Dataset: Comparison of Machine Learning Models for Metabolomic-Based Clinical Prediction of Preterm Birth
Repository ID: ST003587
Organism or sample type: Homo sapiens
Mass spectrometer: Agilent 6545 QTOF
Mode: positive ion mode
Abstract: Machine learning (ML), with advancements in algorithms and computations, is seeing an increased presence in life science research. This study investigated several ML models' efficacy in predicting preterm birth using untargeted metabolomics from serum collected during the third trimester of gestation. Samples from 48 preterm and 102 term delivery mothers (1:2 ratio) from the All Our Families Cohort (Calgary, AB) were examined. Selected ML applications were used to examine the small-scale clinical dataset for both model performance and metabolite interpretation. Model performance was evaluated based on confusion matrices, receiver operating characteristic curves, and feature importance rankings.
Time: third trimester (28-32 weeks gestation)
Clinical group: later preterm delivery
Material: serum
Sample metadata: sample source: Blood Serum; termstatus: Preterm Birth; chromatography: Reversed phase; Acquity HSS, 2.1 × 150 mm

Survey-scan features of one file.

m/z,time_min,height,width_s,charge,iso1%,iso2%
220.934,8.95,7.1e2,4,-,-,-
314.304,8.95,5.8e2,6,-,-,-
265.072,8.95,5.7e2,3,-,-,-
607.401,8.95,3.4e3,11,1,24,-
299.080,8.95,2.7e3,5,1,14,-
244.128,8.95,1.4e3,5,-,-,-
341.156,8.95,1.4e3,6,-,-,-
396.240,8.95,8.3e2,3,-,-,-
273.144,8.95,7.3e2,4,-,-,-
357.202,8.96,1.2e3,4,-,-,-
341.133,8.96,8.1e2,3,-,-,-
425.213,8.96,2.5e3,3,1,22,-
278.208,8.96,2.1e3,6,-,-,-
327.191,8.96,1.3e3,7,-,-,-
343.187,8.96,7.0e2,6,-,-,-
380.254,8.97,1.4e3,8,-,-,-
319.150,8.97,1.2e3,3,-,-,-
249.182,8.97,1.0e3,6,-,-,-
564.347,8.97,5.8e2,13,-,-,-
235.166,8.97,2.5e3,5,1,15,-
497.270,8.97,9.7e2,4,-,-,-
191.179,8.98,2.5e3,4,1,15,-
135.117,8.98,8.3e2,8,-,-,-
153.127,8.98,8.2e2,8,-,-,-
153.591,8.98,6.4e2,4,-,-,-
505.179,8.98,6.1e2,3,-,-,-
144.585,8.98,6.1e2,8,-,-,-
281.137,8.99,8.0e2,4,-,-,-
518.323,8.99,6.6e2,4,-,-,-
227.082,9.00,1.8e3,4,2,29,-
846.440,9.00,8.8e2,2,1,50,-
183.081,9.00,6.3e2,4,-,-,-
91.054,9.00,5.8e2,4,-,-,-
188.143,9.00,2.9e3,4,1,14,-
119.086,9.00,2.3e3,4,-,-,-
135.080,9.00,7.7e2,4,-,-,-
285.203,9.01,1.2e3,4,-,-,-
520.320,9.01,9.6e2,12,2,53,-
247.596,9.01,9.2e2,3,-,-,-
490.289,9.02,4.1e3,4,1,21,-
253.631,9.03,3.0e3,4,2,27,-
295.188,9.03,7.5e2,8,-,-,-
311.160,9.03,6.4e2,6,-,-,-
563.375,9.03,4.5e3,9,1,25,-
186.185,9.03,4.2e3,4,1,15,-
805.411,9.03,2.6e3,3,1,39,15
393.222,9.03,1.4e3,7,-,-,-
379.171,9.03,1.1e3,5,-,-,-
224.604,9.04,7.5e2,3,-,-,-
369.226,9.05,1.7e3,4,1,19,-
498.307,9.05,1.2e3,13,2,54,-
321.167,9.05,5.9e2,8,-,-,-
239.162,9.06,1.2e3,4,-,-,-
542.331,9.06,9.2e2,14,1,28,-
310.234,9.06,5.9e2,4,-,-,-
247.166,9.07,1.4e3,6,1,21,-
212.200,9.07,1.2e3,4,-,-,-
359.218,9.07,2.1e3,5,1,21,-
121.088,9.08,2.8e3,6,-,-,-
476.294,9.08,1.8e3,12,2,45,-
134.096,9.08,1.0e3,4,-,-,-
148.112,9.08,6.1e2,4,-,-,-
122.096,9.08,3.7e3,6,-,-,-
106.065,9.08,7.7e2,5,-,-,-
220.167,9.09,1.3e3,4,-,-,-
198.185,9.09,1.8e3,4,-,-,-
279.192,9.09,1.2e3,8,-,-,-
269.078,9.10,8.0e2,4,-,-,-
241.119,9.11,7.0e2,4,-,-,-
219.137,9.11,8.0e2,5,-,-,-
269.171,9.11,5.7e2,6,-,-,-
292.190,9.12,5.9e2,6,-,-,-
274.179,9.12,1.8e3,3,-,-,-
307.223,9.13,1.3e3,6,-,-,-
335.218,9.13,6.9e2,13,-,-,-
323.146,9.13,4.6e3,5,1,15,-
454.783,9.13,1.1e3,13,-,-,-
432.268,9.14,2.5e3,14,-,-,-
344.315,9.14,1.0e3,4,-,-,-
255.156,9.15,6.5e2,6,-,-,-
454.282,9.16,2.4e3,11,-,-,-
494.322,9.16,1.4e3,4,1,30,-
429.790,9.16,6.6e2,10,2,60,-
303.192,9.17,3.7e3,3,1,16,-
411.197,9.17,2.0e3,10,1,20,-
540.305,9.17,1.7e3,4,1,24,-
278.638,9.17,1.6e3,4,2,35,-
432.770,9.17,1.1e3,13,-,-,-
451.804,9.17,6.5e2,9,-,-,-
335.160,9.17,3.9e3,3,1,17,9
275.161,9.17,9.4e2,6,-,-,-
473.145,9.17,9.0e2,8,-,-,-
451.163,9.17,6.3e2,8,-,-,-
259.166,9.18,8.4e2,9,-,-,-
327.212,9.18,7.3e2,5,-,-,-
495.189,9.20,1.9e3,4,1,24,-
361.160,9.20,6.1e2,6,-,-,-
290.638,9.21,1.6e3,4,2,26,-
365.171,9.21,1.6e3,5,1,21,29
512.215,9.21,1.2e3,3,1,27,-
324.141,9.21,1.2e3,4,-,-,-
235.166,9.21,2.3e3,10,-,-,-
564.304,9.21,1.8e3,4,1,28,-
249.145,9.21,1.0e3,4,-,-,-
385.197,9.21,9.9e2,6,-,-,-
427.268,9.22,2.1e3,3,1,27,-
191.179,9.22,1.9e3,4,1,18,-
332.279,9.22,1.6e3,3,1,22,-
489.242,9.22,1.4e3,3,1,24,-
462.304,9.22,1.0e3,3,1,28,-
615.381,9.22,6.6e2,12,-,-,-
257.174,9.22,6.6e2,3,-,-,-
501.197,9.22,5.8e2,3,-,-,-
242.117,9.22,4.3e3,4,2,24,-
319.187,9.22,1.5e3,4,1,26,-
483.225,9.22,1.3e3,4,1,26,-
135.117,9.22,9.3e2,4,-,-,-
498.189,9.22,5.7e2,4,-,-,-
293.207,9.23,4.6e3,4,1,15,-
415.210,9.23,9.6e2,3,-,-,-
797.521,9.23,8.1e2,11,-,-,-
315.192,9.23,6.6e2,3,-,-,-
253.216,9.23,7.0e2,4,-,-,-
593.367,9.24,1.1e3,12,2,69,-
410.255,9.24,2.7e3,13,2,36,-
251.161,9.25,7.4e2,4,-,-,-
439.228,9.25,8.0e2,3,-,-,-
186.185,9.28,2.6e3,4,1,16,-
227.200,9.28,2.2e3,4,1,22,-
445.198,9.28,8.2e2,12,-,-,-
195.101,9.28,6.3e2,4,-,-,-
310.200,9.29,2.3e3,4,-,-,-
265.178,9.29,7.8e2,5,-,-,-
753.495,9.29,1.5e3,11,1,38,-
402.356,9.29,7.2e2,4,-,-,-
279.098,9.30,4.4e3,3,1,17,-
388.242,9.30,2.2e3,12,2,39,-
305.208,9.30,1.7e3,4,1,20,-
571.354,9.30,1.3e3,13,2,67,-
325.196,9.30,9.7e2,4,-,-,-
199.169,9.30,6.4e2,3,-,-,-
295.188,9.30,1.3e3,4,-,-,-
148.581,9.31,7.0e2,3,-,-,-
200.201,9.31,5.7e2,5,-,-,-
379.171,9.32,8.7e2,6,-,-,-
359.218,9.33,1.6e3,5,1,20,-
423.198,9.34,1.2e3,4,-,-,-
482.323,9.34,5.8e2,8,-,-,-
516.304,9.35,4.0e3,4,1,21,-
266.638,9.35,3.1e3,5,2,33,-
549.843,9.35,9.8e2,12,-,-,-
263.199,9.35,7.2e2,4,-,-,-
261.182,9.35,6.8e2,4,-,-,-
321.202,9.35,6.4e2,8,-,-,-
709.469,9.35,3.1e3,10,-,-,-
366.229,9.36,8.8e2,10,2,36,-
365.171,9.37,1.3e3,4,1,30,-
326.195,9.37,1.1e3,4,-,-,-
317.207,9.37,7.5e2,4,-,-,-
549.341,9.38,2.0e3,12,-,-,-
415.210,9.38,1.3e3,5,-,-,-
354.228,9.38,8.2e2,5,-,-,-
335.161,9.39,3.8e3,3,-,-,-
710.472,9.39,1.0e3,10,-,-,-
353.228,9.40,1.6e3,4,-,-,-
527.329,9.40,2.8e3,11,2,48,-
115.964,9.41,8.1e2,113,-,-,-
524.850,9.41,7.2e2,11,-,-,-
329.207,9.42,1.3e3,9,-,-,-
186.185,9.42,9.2e2,4,-,-,-
291.156,9.43,1.5e3,4,-,-,-
349.197,9.43,9.2e2,5,-,-,-
276.195,9.44,2.6e3,3,1,19,-
298.200,9.44,6.5e2,5,-,-,-
505.817,9.44,1.6e3,12,-,-,-
665.443,9.45,4.3e3,11,-,-,-
485.145,9.45,2.3e3,4,1,17,-
391.186,9.45,9.3e2,3,-,-,-
502.838,9.45,8.5e2,11,-,-,-
393.187,9.46,7.1e2,3,-,-,-
281.173,9.46,6.6e2,7,-,-,-
259.129,9.46,7.0e2,3,-,-,-
505.315,9.47,3.1e3,13,1,19,-
666.445,9.47,1.5e3,11,-,-,-
478.291,9.47,1.2e3,3,1,24,-
325.176,9.48,8.2e2,5,-,-,-
337.104,9.49,2.4e3,4,1,19,-
387.270,9.49,1.7e3,5,1,21,-
483.303,9.50,3.5e3,13,1,17,-
249.182,9.50,2.3e3,5,-,-,-
295.187,9.50,1.4e3,7,1,19,-
359.218,9.51,1.6e3,13,1,24,-
201.138,9.51,3.4e3,3,1,11,-
317.171,9.51,2.3e3,4,1,17,-
348.129,9.51,9.8e2,4,-,-,-
239.127,9.51,9.2e2,4,-,-,-
311.197,9.51,8.0e2,3,-,-,-
343.222,9.51,5.8e2,4,-,-,-
368.114,9.52,1.7e3,4,1,23,62
346.132,9.52,1.5e3,4,-,-,-
233.150,9.52,7.2e2,4,-,-,-
502.292,9.52,5.9e2,5,-,-,-
332.138,9.53,6.5e2,4,-,-,-
279.155,9.53,1.8e3,4,-,-,-
483.804,9.54,1.7e3,13,-,-,-
288.632,9.54,9.4e2,5,-,-,-
287.632,9.54,5.7e2,4,-,-,-
539.312,9.54,5.7e2,2,-,-,-
423.197,9.55,1.1e3,9,-,-,-
480.824,9.55,1.1e3,12,-,-,-
283.187,9.55,8.5e2,12,-,-,-
644.401,9.55,8.5e2,13,2,67,-
616.461,9.56,6.4e2,11,-,-,-
482.323,9.56,3.3e3,5,-,-,-
504.304,9.56,1.4e3,6,-,-,-
209.153,9.56,6.8e2,4,-,-,-
260.638,9.57,1.1e3,4,-,-,-
357.278,9.58,1.5e3,4,1,25,-
200.201,9.58,9.8e2,5,-,-,-
568.336,9.58,9.7e2,4,1,37,-
291.646,9.58,2.1e3,5,2,41,-
250.179,9.58,1.0e3,9,-,-,-
458.811,9.59,1.0e3,12,-,-,-
299.181,9.59,6.4e2,4,-,-,-
461.289,9.59,4.2e3,11,2,44,-
373.197,9.60,8.7e2,6,-,-,-
347.160,9.60,1.2e3,4,-,-,-
377.191,9.60,7.2e2,4,-,-,-
459.311,9.60,6.0e2,11,-,-,-
462.292,9.61,5.8e2,11,-,-,-
566.320,9.62,3.0e3,6,1,28,-
347.180,9.62,1.2e3,4,-,-,-
291.192,9.62,5.7e2,12,-,-,-
622.389,9.62,1.3e3,14,2,66,-
481.276,9.63,3.4e3,3,1,23,-
311.125,9.63,1.2e3,4,-,-,-
333.165,9.63,6.5e2,5,-,-,-
335.218,9.64,2.5e3,3,1,17,-
313.096,9.64,1.5e3,4,-,-,-
439.236,9.64,1.1e3,3,-,-,-
252.127,9.64,7.5e2,4,-,-,-
315.192,9.64,6.0e2,5,-,-,-
245.152,9.64,7.0e2,4,-,-,-
548.273,9.64,7.0e2,3,-,-,-
211.100,9.64,6.2e2,4,-,-,-
339.249,9.64,5.8e2,2,-,-,-
500.273,9.65,2.9e3,3,1,24,-
526.299,9.65,2.9e3,5,1,26,-
453.244,9.65,2.3e3,3,1,28,-
258.623,9.65,2.2e3,3,-,-,-
436.798,9.65,1.2e3,10,-,-,-
285.102,9.65,8.0e2,4,-,-,-
403.246,9.66,6.1e2,4,-,-,-
600.375,9.66,1.8e3,11,2,59,-
524.273,9.66,1.4e3,4,-,-,-
259.128,9.66,1.0e3,4,-,-,-
439.276,9.67,4.2e3,9,2,45,-
578.392,9.67,1.7e3,10,-,-,-
270.623,9.67,1.2e3,3,2,43,-
293.150,9.68,2.6e3,2,1,19,13
425.213,9.68,8.9e2,5,-,-,-
575.884,9.68,7.2e2,13,-,-,-
572.435,9.68,7.1e2,11,-,-,-
411.197,9.68,6.5e2,3,-,-,-
428.285,9.68,5.8e2,13,-,-,-
334.198,9.69,3.6e3,2,-,-,-
140.068,9.69,2.3e3,6,-,-,-
578.363,9.69,2.2e3,13,1,25,-
294.206,9.69,6.4e2,4,-,-,-
597.897,9.69,6.6e2,10,-,-,-
627.297,9.70,3.4e3,6,-,-,-
303.646,9.70,1.2e3,5,2,29,-
621.280,9.70,1.1e3,6,1,36,-
610.307,9.71,4.4e3,4,1,22,-
558.292,9.71,1.2e3,5,-,-,-
855.562,9.71,9.7e2,11,-,-,-
651.427,9.71,7.4e2,4,-,-,-
288.633,9.71,3.7e3,6,2,40,-
604.290,9.71,1.8e3,6,1,25,-
798.978,9.71,1.2e3,3,2,102,-
619.255,9.71,7.6e2,6,1,37,-
844.474,9.71,7.4e2,3,2,102,-
281.643,9.71,5.8e2,6,-,-,-
801.986,9.72,3.4e3,3,2,91,-
287.130,9.72,1.7e3,5,1,27,-
287.632,9.72,1.5e3,6,2,30,-
548.298,9.72,1.4e3,4,2,64,-
607.401,9.72,1.3e3,4,1,30,-
578.864,9.72,1.2e3,14,-,-,-
546.795,9.72,9.8e2,4,2,89,-
271.657,9.72,7.5e2,5,2,49,-
289.631,9.72,1.6e3,6,2,36,-
550.302,9.72,9.3e2,4,2,61,-
559.294,9.72,8.5e2,5,2,42,-
811.537,9.73,1.8e3,10,-,-,-
560.297,9.73,7.5e2,4,2,56,-
813.986,9.74,1.6e3,3,2,91,-
810.976,9.74,7.4e2,3,2,91,-
551.312,9.74,3.1e3,4,2,55,-
825.986,9.74,7.2e2,4,2,77,-
563.375,9.75,2.0e3,4,1,29,-
628.298,9.75,9.3e2,6,-,-,-
563.312,9.75,8.9e2,6,2,57,-
552.314,9.75,7.7e2,4,-,-,-
634.308,9.75,7.0e2,5,-,-,-
519.349,9.75,3.3e3,4,-,-,-
514.393,9.75,7.4e2,3,-,-,-
453.244,9.76,1.4e3,4,-,-,-
470.367,9.76,8.1e2,4,-,-,-
300.632,9.76,9.0e2,6,-,-,-
651.297,9.76,7.3e2,5,-,-,-
812.540,9.76,6.3e2,11,-,-,-
426.341,9.77,7.8e2,4,-,-,-
417.263,9.77,3.3e3,15,-,-,-
219.195,9.77,2.6e3,4,1,13,-
140.068,9.78,1.9e3,4,-,-,-
236.221,9.79,1.2e3,4,-,-,-
379.172,9.79,9.3e2,5,-,-,-
528.409,9.79,5.7e2,10,-,-,-
307.166,9.79,3.3e3,4,1,19,-
417.764,9.79,1.4e3,14,-,-,-
414.785,9.79,7.4e2,12,2,46,-
556.349,9.80,2.9e3,12,2,56,-
314.340,9.80,6.7e2,6,-,-,-
511.250,9.80,1.0e3,6,-,-,-
327.213,9.80,6.2e2,5,-,-,-
411.270,9.80,5.8e2,3,-,-,-
363.177,9.81,1.1e3,4,-,-,-
149.023,9.81,9.3e2,4,-,-,-
454.291,9.82,1.8e3,4,1,25,-
347.161,9.82,1.2e3,4,1,28,-
441.742,9.82,6.2e2,2,-,-,-
534.337,9.83,4.3e3,12,1,19,-
768.514,9.83,9.0e2,10,-,-,-
553.871,9.83,8.5e2,12,-,-,-
532.360,9.83,6.6e2,11,-,-,-
307.187,9.83,8.8e2,4,-,-,-
179.588,9.83,6.7e2,4,-,-,-
395.250,9.84,3.2e3,10,-,-,-
391.163,9.84,2.0e3,4,1,19,-
437.192,9.84,1.8e3,4,1,22,-
202.591,9.84,1.8e3,4,2,21,-
223.104,9.84,6.7e2,3,-,-,-
372.346,9.85,3.5e3,5,1,23,-
767.511,9.85,2.5e3,11,-,-,-
347.181,9.85,1.7e3,5,1,21,-
142.976,9.85,1.1e3,20,-,-,-
295.166,9.85,7.9e2,4,-,-,-
125.986,9.85,2.3e3,20,-,-,-
201.976,9.85,7.1e2,21,-,-,-
315.231,9.85,6.1e2,3,-,-,-
311.197,9.86,1.6e3,3,1,20,-
673.923,9.86,6.2e2,13,-,-,-
534.838,9.86,2.2e3,12,-,-,-
395.751,9.86,1.3e3,10,2,27,-
531.858,9.86,1.2e3,13,-,-,-
263.198,9.86,1.1e3,5,-,-,-
379.208,9.87,2.2e3,4,-,-,-
84.959,9.87,1.1e3,20,-,-,-
232.167,9.87,6.2e2,6,-,-,-
69.994,9.87,3.0e3,23,-,-,-
673.422,9.87,8.0e2,13,-,-,-
339.178,9.87,6.3e2,6,-,-,-
508.337,9.88,7.6e2,5,-,-,-
271.188,9.89,2.1e3,4,-,-,-
397.233,9.90,7.2e2,4,-,-,-
515.312,9.90,7.1e2,4,2,40,-
586.307,9.90,5.9e2,4,-,-,-
513.326,9.90,1.0e3,11,-,-,-
603.297,9.90,7.1e2,4,-,-,-
339.213,9.91,8.1e2,4,-,-,-
580.290,9.91,6.5e2,4,-,-,-
651.911,9.91,8.7e2,13,2,49,-
456.611,9.91,6.3e2,9,-,-,-
501.332,9.91,6.1e2,13,-,-,-
240.099,9.91,5.9e2,5,-,-,-
297.146,9.92,9.4e2,6,2,43,-
251.125,9.92,8.2e2,5,-,-,-
490.339,9.92,6.4e2,2,-,-,-
510.347,9.92,6.8e2,11,-,-,-
373.236,9.93,1.1e3,10,2,31,-
317.207,9.93,7.1e2,7,-,-,-
365.192,9.93,5.7e2,4,-,-,-
723.485,9.95,4.4e3,10,-,-,-
509.845,9.95,1.5e3,13,-,-,-
651.409,9.95,1.3e3,14,-,-,-
310.156,9.95,8.0e2,3,-,-,-
489.338,9.96,3.3e3,8,1,36,-
315.194,9.96,9.6e2,5,-,-,-
421.745,9.96,1.0e3,3,2,48,-
547.356,9.96,5.7e2,5,-,-,-
449.148,9.97,7.6e2,3,-,-,-
185.588,9.97,2.1e3,4,2,26,-
249.182,9.97,1.4e3,16,-,-,-
161.096,9.97,1.3e3,3,-,-,-
724.488,9.97,1.3e3,10,1,27,-
215.106,9.97,1.2e3,4,-,-,-
206.101,9.97,1.2e3,3,2,27,-
393.157,9.97,9.9e2,4,-,-,-
332.221,9.97,7.7e2,4,-,-,-
